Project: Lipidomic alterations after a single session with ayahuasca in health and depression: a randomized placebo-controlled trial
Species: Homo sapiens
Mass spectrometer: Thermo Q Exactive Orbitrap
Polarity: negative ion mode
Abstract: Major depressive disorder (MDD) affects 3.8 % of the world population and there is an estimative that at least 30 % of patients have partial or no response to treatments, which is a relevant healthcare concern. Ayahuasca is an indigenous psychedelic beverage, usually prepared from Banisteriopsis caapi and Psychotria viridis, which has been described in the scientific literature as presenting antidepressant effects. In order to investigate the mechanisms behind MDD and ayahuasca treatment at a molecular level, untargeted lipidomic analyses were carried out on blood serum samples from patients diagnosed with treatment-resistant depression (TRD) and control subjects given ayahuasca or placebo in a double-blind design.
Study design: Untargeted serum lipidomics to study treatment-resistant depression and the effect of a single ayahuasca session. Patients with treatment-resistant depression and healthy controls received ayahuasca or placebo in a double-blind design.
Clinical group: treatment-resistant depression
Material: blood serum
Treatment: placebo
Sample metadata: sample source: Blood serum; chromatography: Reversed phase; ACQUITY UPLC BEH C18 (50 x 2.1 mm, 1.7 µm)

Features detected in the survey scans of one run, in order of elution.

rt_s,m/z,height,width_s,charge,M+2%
628,314.8733,3.0e5,29,-,-
628,304.9642,2.9e5,29,-,-
628,209.9342,2.9e5,12,-,-
628,512.8554,2.9e5,13,-,-
628,925.6300,2.1e5,8,-,-
628,568.9480,2.0e5,6,-,-
629,408.8697,4.3e5,34,-,-
629,663.6294,4.3e5,11,-,-
629,733.5657,4.0e5,21,-,-
629,445.2577,3.9e5,36,-,-
629,216.0044,3.6e5,18,-,-
629,338.9134,3.5e5,18,-,-
629,469.3113,3.3e5,12,-,-
629,630.3421,3.3e5,15,-,-
629,621.2075,3.2e5,16,-,-
629,490.8189,2.7e5,14,-,-
629,378.9849,2.4e5,9,-,-
630,389.0765,3.6e5,38,-,-
630,290.8835,3.4e5,23,-,-
630,403.1968,2.9e5,6,-,-
630,597.2182,2.7e5,8,-,-
630,283.1915,2.6e5,18,-,-
630,759.5657,2.3e5,13,-,-
630,354.9075,2.3e5,4,-,-
630,465.5747,2.2e5,11,-,-
630,561.3262,2.1e5,6,-,-
630,124.8492,2.0e5,17,-,-
630,389.2906,1.8e5,11,-,-
631,520.2420,4.5e5,37,-,-
631,396.8764,3.8e5,39,-,-
631,697.3272,2.9e5,17,-,-
631,464.0158,2.7e5,6,-,-
631,341.1960,2.6e5,8,-,-
631,204.0000,2.5e5,6,-,-
631,693.2471,2.3e5,6,-,-
631,124.8471,1.9e5,16,-,-
631,217.0881,2.7e5,54,-,-
631,259.1551,2.6e5,15,-,-
632,659.3713,4.4e5,20,-,-
632,375.8943,4.4e5,33,-,-
632,196.9943,4.1e5,43,-,-
632,203.9826,4.0e5,84,-,-
632,657.3159,2.7e5,6,-,-
632,333.1555,2.7e5,11,-,-
633,141.0221,4.7e5,17,-,-
633,711.3431,3.4e5,15,-,-
633,186.1136,2.1e5,6,-,-
633,517.2999,4.7e5,28,-,-
633,156.9441,4.4e5,21,-,-
633,689.5576,4.2e5,45,-,-
633,561.4525,3.4e5,5,-,-
633,312.8992,3.4e5,30,-,-
633,472.9170,3.2e5,31,-,-
633,661.5259,3.1e5,38,-,-
633,332.8840,3.0e5,21,-,-
633,639.2645,3.0e5,13,-,-
634,255.9489,4.7e5,35,-,-
634,550.8401,4.2e5,31,-,-
634,235.9537,2.7e5,15,-,-
634,707.6555,2.6e5,13,-,-
634,431.2281,2.5e5,17,-,-
634,671.2956,2.4e5,4,-,-
634,269.0132,2.0e5,6,-,-
635,353.9298,4.3e5,17,-,-
635,428.9151,4.2e5,41,-,-
635,711.3040,3.4e5,19,-,-
635,534.8211,2.4e5,10,-,-
635,359.2077,2.4e5,10,-,-
635,382.9153,2.0e5,6,-,-
636,688.3107,4.1e5,35,-,-
636,621.4734,3.6e5,13,-,-
636,750.3043,3.5e5,22,-,-
636,199.0977,3.4e5,25,-,-
636,314.9806,3.3e5,31,-,-
636,487.2902,3.3e5,23,-,-
636,343.1764,2.4e5,9,-,-
636,360.8791,2.2e5,3,-,-
636,621.2613,1.8e5,5,-,-
636,603.2515,4.3e5,32,-,-
636,334.9928,3.9e5,49,-,-
636,156.9985,2.6e5,4,-,-
637,202.0294,4.6e5,10,-,-
637,294.8884,3.9e5,36,-,-
637,465.3353,3.8e5,5,-,-
637,442.9798,3.5e5,29,-,-
637,496.8904,3.4e5,23,-,-
637,839.3258,3.0e5,15,-,-
637,407.2826,2.9e5,12,-,-
637,403.2337,2.8e5,8,-,-
638,291.0076,4.6e5,39,-,-
638,448.9970,4.5e5,45,-,-
638,725.2844,4.2e5,22,-,-
638,412.9505,4.1e5,41,-,-
638,336.9518,3.9e5,42,-,-
638,297.0080,3.3e5,22,-,-
638,301.1658,2.5e5,6,-,-
638,174.9925,2.5e5,11,-,-
638,569.3542,2.4e5,6,-,-
638,724.2877,4.6e5,17,-,-
638,545.4574,4.4e5,7,-,-
638,459.3274,3.7e5,29,-,-
638,325.3113,3.0e5,17,-,-
638,900.5956,2.8e5,5,-,-
638,435.8611,2.4e5,4,-,-
638,650.7995,2.4e5,6,-,-
638,229.1079,2.2e5,9,-,-
638,461.2398,2.1e5,6,-,-
639,285.0263,3.9e5,34,-,-
639,209.0043,3.8e5,34,-,-
639,284.0305,3.7e5,53,-,-
639,224.0233,3.6e5,51,-,-
639,328.8848,3.1e5,28,-,-
639,373.0104,3.1e5,17,-,-
639,612.3666,2.9e5,10,-,-
639,403.1969,2.7e5,8,-,-
639,203.0292,2.2e5,8,-,-
640,315.9275,4.2e5,42,-,-
640,447.3333,3.4e5,6,-,-
640,241.1447,3.2e5,6,-,-
640,769.3664,3.2e5,17,-,-
640,316.9244,3.1e5,11,-,-
640,369.3013,2.5e5,8,-,-
640,360.0170,2.4e5,11,-,-
640,608.4539,3.9e5,4,-,-
640,257.0520,2.6e5,8,-,-
640,371.2079,2.1e5,9,-,-
641,141.0225,4.8e5,16,-,-
641,568.3531,4.8e5,27,-,-
641,838.3276,4.0e5,23,-,-
641,484.3129,3.6e5,15,-,-
641,483.0017,3.3e5,37,-,-
641,703.6609,3.0e5,6,-,-
641,224.9928,2.5e5,8,-,-
641,358.9619,2.5e5,8,-,-
641,319.0336,2.1e5,5,-,-
642,201.0769,3.1e5,30,-,-
642,275.9714,2.3e5,8,-,-
642,415.1977,2.1e5,9,-,-
642,418.9676,4.2e5,53,-,-
642,457.9990,4.0e5,14,-,-
642,372.8864,3.3e5,42,-,-
642,556.8567,3.2e5,41,-,-
642,355.0107,3.2e5,65,-,-
642,304.9642,2.6e5,8,-,-
642,438.9672,2.4e5,13,-,-
643,510.9183,3.4e5,36,-,-
643,476.9085,2.3e5,4,-,-
643,397.9310,2.3e5,4,-,-
643,419.2285,2.3e5,5,-,-
644,306.0267,3.2e5,62,-,-
644,245.1031,2.9e5,15,-,-
644,187.0976,2.5e5,18,-,-
644,354.9257,2.3e5,7,-,-
645,516.9352,4.8e5,51,-,-
645,328.9590,3.1e5,31,-,-
645,598.9381,3.0e5,5,-,-
645,478.9859,2.5e5,6,-,-
645,378.9850,2.5e5,13,-,-
645,213.0156,2.5e5,7,-,-
645,290.8836,3.6e5,16,-,-
645,456.9347,2.7e5,18,-,-
645,216.9170,2.6e5,25,-,-
645,415.8872,2.6e5,7,-,-
646,464.0157,4.1e5,23,-,-
646,873.3028,3.8e5,18,1,87
646,496.8904,3.4e5,14,-,-
646,469.0290,2.7e5,29,-,-
646,491.2449,2.4e5,6,-,-
646,203.9999,2.4e5,5,-,-
646,202.9970,2.2e5,11,-,-
647,509.3605,4.0e5,6,-,-
647,651.5207,3.3e5,5,-,-
647,749.7022,2.9e5,14,-,-
647,150.0018,2.8e5,28,-,-
647,407.2834,2.8e5,8,-,-
647,389.0764,2.5e5,13,-,-
647,259.1188,2.2e5,3,-,-
647,227.1653,2.4e5,13,-,-
647,361.2236,2.2e5,8,-,-
648,396.9828,4.1e5,53,-,-
648,592.9212,3.4e5,17,-,-
648,318.0368,2.6e5,19,-,-
648,403.2337,2.6e5,7,-,-
648,287.0447,2.5e5,17,-,-
649,302.9991,3.8e5,52,-,-
649,228.0453,2.7e5,6,-,-
649,294.1796,2.2e5,6,-,-
649,223.0285,1.8e5,4,-,-
649,759.3482,1.8e5,4,-,-
649,359.2079,3.5e5,21,-,-
649,549.5253,3.4e5,36,-,-
649,301.1294,3.0e5,15,-,-
649,309.2051,2.3e5,9,-,-
651,492.9622,4.1e5,42,-,-
651,605.4625,3.9e5,7,-,-
651,661.5255,2.9e5,5,-,-
651,271.2282,2.6e5,14,-,-
651,358.9619,2.4e5,8,-,-
652,745.7070,3.5e5,8,-,-
652,347.1712,2.4e5,11,-,-
